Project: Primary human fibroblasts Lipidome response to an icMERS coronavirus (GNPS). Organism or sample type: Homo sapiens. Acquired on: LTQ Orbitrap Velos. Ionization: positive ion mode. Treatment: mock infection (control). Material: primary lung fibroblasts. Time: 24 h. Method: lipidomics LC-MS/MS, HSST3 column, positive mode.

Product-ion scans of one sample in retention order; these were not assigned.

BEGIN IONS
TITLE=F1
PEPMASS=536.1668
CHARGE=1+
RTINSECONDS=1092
415.0370 46
359.0291 16
344.9768 21
341.0185 7
326.9663 4
299.0622 100
281.0516 54
239.0950 7
225.0431 3
223.0637 10
221.0844 10
167.0557 16
149.0451 49
END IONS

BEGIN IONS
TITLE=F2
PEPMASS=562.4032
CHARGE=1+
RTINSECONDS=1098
562.4050 100
556.9128 11
553.8420 10
544.3771 11
531.0130 13
509.6924 12
450.3721 11
441.0833 11
431.1252 11
384.3777 10
305.2477 12
282.2508 46
281.2480 94
236.1458 12
182.0336 9
155.9990 11
134.0896 11
133.0862 50
123.0802 14
121.1002 10
121.0650 15
106.9016 11
103.0391 28
99.0440 12
97.0649 15
95.0853 17
END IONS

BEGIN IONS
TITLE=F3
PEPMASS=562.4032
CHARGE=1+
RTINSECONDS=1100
554.4804 5
553.5688 100
547.9822 4
546.7310 8
545.5079 68
544.4171 43
530.5644 6
527.4391 14
526.2672 5
518.2983 5
517.3652 4
507.2242 4
504.4312 9
503.5649 7
502.3745 9
485.5566 4
477.1686 5
475.2729 5
469.3131 5
468.3837 7
450.4672 12
431.2791 5
425.7481 5
418.3270 5
393.3173 4
362.9882 4
282.2435 8
281.3242 13
END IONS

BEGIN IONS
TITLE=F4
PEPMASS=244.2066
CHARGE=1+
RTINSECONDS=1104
227.1792 46
226.2153 100
216.1468 4
209.2570 12
202.1340 8
167.1361 4
END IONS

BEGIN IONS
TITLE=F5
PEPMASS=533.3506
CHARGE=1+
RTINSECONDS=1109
526.2331 9
524.9311 14
516.4694 43
515.4092 100
501.4442 14
498.4016 7
497.5043 17
487.7032 15
477.3923 28
476.4306 7
475.4254 30
473.3600 30
471.8351 10
462.3351 10
459.1356 11
445.1593 12
439.9859 13
436.7415 25
429.2990 13
392.9734 10
391.3518 8
375.2816 12
349.0120 11
343.2948 8
304.7902 7
285.2486 9
255.2809 27
227.1865 8
END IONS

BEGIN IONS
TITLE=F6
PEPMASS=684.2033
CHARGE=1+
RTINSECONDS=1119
475.0052 4
429.0893 27
418.9951 7
400.9855 11
359.0290 100
355.0704 52
341.0182 44
324.9872 3
299.0623 17
285.0100 22
281.0515 10
239.0950 20
225.0430 27
223.0634 6
221.0844 30
184.0737 4
171.1382 23
167.0555 9
149.0451 30
END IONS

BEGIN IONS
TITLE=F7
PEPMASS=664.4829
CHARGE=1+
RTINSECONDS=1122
653.5866 8
648.3660 8
647.6121 65
646.5611 75
637.3354 8
632.8129 10
631.7750 6
629.5980 28
628.6456 6
620.3548 8
618.5111 6
609.6257 7
608.5753 94
607.4539 17
606.5108 100
605.6759 31
604.5312 9
591.4904 8
588.6016 7
575.4077 6
562.4949 7
560.4325 6
552.4160 24
492.5789 10
491.3776 9
480.3274 6
301.2458 6
184.2127 6
END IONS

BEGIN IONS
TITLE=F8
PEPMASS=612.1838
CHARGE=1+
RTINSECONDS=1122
491.0499 4
420.9930 9
417.0345 11
415.0362 4
402.9825 11
357.0678 100
356.0708 32
355.0702 59
346.9731 4
301.0589 15
300.0630 6
299.0619 19
287.0069 17
286.0097 10
285.0100 25
283.0489 9
281.0513 10
241.0915 8
240.0954 4
239.0947 19
225.0431 3
223.0806 11
222.0851 6
221.0843 27
167.0556 8
151.0417 4
150.0439 4
149.0449 21
END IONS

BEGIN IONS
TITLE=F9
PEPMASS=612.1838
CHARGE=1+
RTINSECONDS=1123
595.3903 10
594.5905 10
593.6147 4
579.3418 6
551.9931 5
373.1826 5
357.1137 100
356.1345 38
355.1122 54
283.1301 4
281.1709 5
221.1459 4
END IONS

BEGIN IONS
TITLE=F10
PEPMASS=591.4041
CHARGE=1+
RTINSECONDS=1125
574.4316 26
573.4160 10
533.4557 100
532.1575 4
531.0613 4
479.5095 4
END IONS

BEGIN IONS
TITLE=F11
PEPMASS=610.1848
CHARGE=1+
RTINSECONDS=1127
418.9958 8
415.0368 10
400.9850 11
355.0702 100
344.9769 5
299.0619 21
285.0098 27
281.0513 11
266.9986 3
239.0949 16
221.0843 23
167.0555 5
149.0450 16
END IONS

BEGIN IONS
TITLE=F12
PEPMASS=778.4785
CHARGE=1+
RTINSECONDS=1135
761.6602 9
760.8335 5
760.1416 3
729.5055 87
728.8024 18
727.8311 4
687.5339 6
615.5173 4
613.5322 4
593.6079 7
571.5880 4
501.4149 3
499.3417 6
459.3118 5
457.4664 8
403.3405 5
384.9956 15
345.3144 4
343.2773 8
289.2687 3
273.2963 3
271.0017 100
269.3167 6
231.0973 4
229.1463 22
157.0265 74
END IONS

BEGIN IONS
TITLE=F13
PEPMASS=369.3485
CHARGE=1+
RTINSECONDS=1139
352.2430 17
351.3050 100
341.4111 3
337.3257 15
333.3774 21
328.2233 4
327.2137 52
313.2893 28
310.3389 6
309.2966 52
307.3028 6
297.2936 8
295.2768 15
281.3116 20
267.2964 4
265.2404 3
249.2661 6
247.2557 8
243.2995 4
239.2682 6
237.2025 4
225.2256 5
209.1720 6
201.0828 3
197.2239 5
183.1861 7
137.0898 4
123.1255 4
END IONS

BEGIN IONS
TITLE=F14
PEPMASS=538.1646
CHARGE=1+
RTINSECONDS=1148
505.1046 7
417.0352 75
416.0379 11
415.0352 13
361.0257 19
360.0288 8
359.0286 8
346.9742 29
345.9772 8
344.9767 12
343.0157 10
324.2170 10
301.0592 100
300.0627 39
299.0621 90
283.0486 58
282.0519 21
281.0515 49
239.0950 7
225.0586 7
223.0648 11
221.0849 12
216.1231 18
167.0557 26
151.0418 20
150.0438 11
149.0451 80
123.1170 8
END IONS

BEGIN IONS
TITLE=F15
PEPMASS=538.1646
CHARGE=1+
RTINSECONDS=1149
521.7673 4
521.0793 100
519.7611 4
505.1283 33
283.0256 11
282.0184 4
281.0268 8
END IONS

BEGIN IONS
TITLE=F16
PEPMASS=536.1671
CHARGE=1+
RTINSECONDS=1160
415.0368 43
359.0288 15
344.9766 20
341.0180 8
326.9658 4
299.0620 100
281.0514 55
239.0949 6
225.0431 4
223.0636 9
221.0843 10
167.0556 15
149.0450 47
END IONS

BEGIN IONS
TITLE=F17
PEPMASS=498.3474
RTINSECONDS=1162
481.3903 6
480.4209 100
479.4622 13
478.5104 4
442.3022 41
441.2767 27
186.0854 5
185.0980 9
184.0544 13
104.0883 4
END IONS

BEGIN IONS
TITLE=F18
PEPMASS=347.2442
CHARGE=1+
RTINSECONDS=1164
330.2801 8
329.2894 49
319.3681 3
291.1931 100
290.2531 5
263.2860 4
235.1250 22
193.1728 3
END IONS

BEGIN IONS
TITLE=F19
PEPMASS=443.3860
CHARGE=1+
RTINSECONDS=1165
434.8060 10
427.2909 10
426.3053 14
425.3570 100
407.4258 9
399.3075 8
387.2585 14
385.3265 23
384.2224 10
383.3329 21
359.3690 9
357.8391 6
355.3231 5
341.2310 11
327.3905 12
324.3689 10
313.2571 7
300.1252 12
299.1145 13
285.1671 6
283.1293 5
281.3478 8
270.9537 7
265.3122 8
257.1482 5
251.2164 5
237.1353 5
181.1645 7
END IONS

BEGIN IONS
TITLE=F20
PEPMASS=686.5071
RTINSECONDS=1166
669.5254 100
431.1508 11
430.1430 3
429.0472 4
255.2176 31
END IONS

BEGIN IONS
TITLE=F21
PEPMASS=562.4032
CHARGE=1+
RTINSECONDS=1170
553.4282 7
551.3061 6
545.4265 53
544.4595 100
543.5529 13
527.4426 24
526.6457 8
518.4600 5
517.2274 10
505.9044 7
504.3538 13
503.3651 22
502.3843 12
501.4244 8
499.1872 13
489.4745 6
485.5169 8
484.4254 6
477.5005 7
475.4246 16
468.5375 7
450.3553 19
448.4881 8
431.5020 8
418.3607 10
377.3647 5
371.2970 7
269.1688 6
END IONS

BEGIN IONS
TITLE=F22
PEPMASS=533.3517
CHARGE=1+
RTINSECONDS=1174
525.6939 7
524.8105 14
518.1754 9
516.4653 27
515.4745 100
514.5546 17
497.3307 22
477.3280 49
475.5158 18
474.8682 9
473.3887 14
472.4321 9
457.5051 15
455.4617 5
447.3776 5
445.3345 11
437.5295 5
421.3193 18
420.4011 14
403.3459 6
393.0443 7
383.2603 5
369.3328 6
345.0105 5
333.2865 6
298.2107 7
263.1852 5
218.1048 5
END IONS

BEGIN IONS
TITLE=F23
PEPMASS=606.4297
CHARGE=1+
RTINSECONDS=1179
598.0349 32
596.9332 15
594.9422 46
589.4033 70
588.5183 100
587.6891 25
574.5366 13
571.4948 19
570.4759 10
551.3087 38
550.4321 16
548.5023 12
547.3481 13
546.3307 32
544.8261 16
532.5178 18
530.5452 13
521.3423 24
518.4038 15
494.5201 30
493.5049 32
447.6898 12
323.3366 12
321.2957 19
267.2379 28
247.2451 13
227.1189 11
184.1165 25
END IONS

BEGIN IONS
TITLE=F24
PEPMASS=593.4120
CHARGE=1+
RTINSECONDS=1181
585.0887 13
576.4918 16
575.5475 36
566.7922 3
561.4069 5
559.1445 4
549.3726 5
535.3925 100
534.4268 17
533.5397 19
531.4910 6
519.4004 7
517.4662 6
505.6814 6
503.0738 3
493.5320 3
489.3938 4
481.4912 4
477.3470 3
475.3411 3
463.5189 4
447.4524 3
405.4496 5
391.8337 4
365.3576 5
361.3668 5
347.3548 5
184.0746 6
END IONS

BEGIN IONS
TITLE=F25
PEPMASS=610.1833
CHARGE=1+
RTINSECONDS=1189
418.9960 8
415.0372 10
400.9853 10
355.0705 100
344.9769 4
299.0621 21
285.0100 26
281.0516 12
239.0951 17
221.0845 23
167.0557 5
149.0451 16
END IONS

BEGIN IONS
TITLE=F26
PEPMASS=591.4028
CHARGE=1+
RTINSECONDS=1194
583.4656 5
582.5413 17
580.0375 39
574.4557 100
573.4377 52
567.0717 6
561.4700 12
559.4723 9
555.4971 6
547.4827 8
534.2955 5
533.4370 91
531.4689 27
529.7009 6
517.4521 6
515.4413 13
503.4135 12
491.4087 8
485.2249 9
479.5555 25
478.5492 5
475.4923 7
449.4031 6
443.4314 7
440.4013 13
427.3623 5
391.3249 5
296.2734 7
END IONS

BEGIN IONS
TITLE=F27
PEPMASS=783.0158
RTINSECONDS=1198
723.4990 5
599.5010 7
375.2011 5
331.1750 4
310.2831 10
309.2791 66
287.1511 5
243.1219 3
239.1473 3
228.2030 5
227.2007 95
219.1252 3
207.9981 7
199.1694 7
199.0975 5
184.0734 48
177.1122 14
175.0966 4
172.1415 6
171.1381 100
155.0700 6
146.9823 6
137.0602 5
133.0861 50
131.0708 6
113.0598 3
111.0445 4
95.0494 6
END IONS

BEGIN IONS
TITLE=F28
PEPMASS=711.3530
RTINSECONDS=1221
703.1024 5
702.3545 6
694.4963 11
693.4181 15
678.4144 5
653.4030 100
651.5779 5
598.5591 3
END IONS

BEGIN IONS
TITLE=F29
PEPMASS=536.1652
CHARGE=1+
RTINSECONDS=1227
415.0370 39
359.0291 16
344.9768 25
341.0181 7
326.9656 5
299.0622 100
281.0515 57
239.0950 7
225.0431 4
223.0638 11
221.0845 11
167.0556 17
149.0451 50
END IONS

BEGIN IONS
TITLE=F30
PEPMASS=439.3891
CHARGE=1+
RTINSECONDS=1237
422.4812 27
421.3492 100
411.3586 4
407.4016 7
403.4352 11
395.3887 11
393.3732 11
383.3656 22
381.4013 14
380.2358 3
379.3857 24
377.2961 4
365.3203 6
361.3887 4
351.3491 16
341.2374 4
337.3078 9
335.2089 3
333.3050 4
317.2789 7
309.2487 4
307.2854 5
305.2113 3
299.3737 4
295.2101 4
279.3040 4
269.2445 5
267.2129 4
END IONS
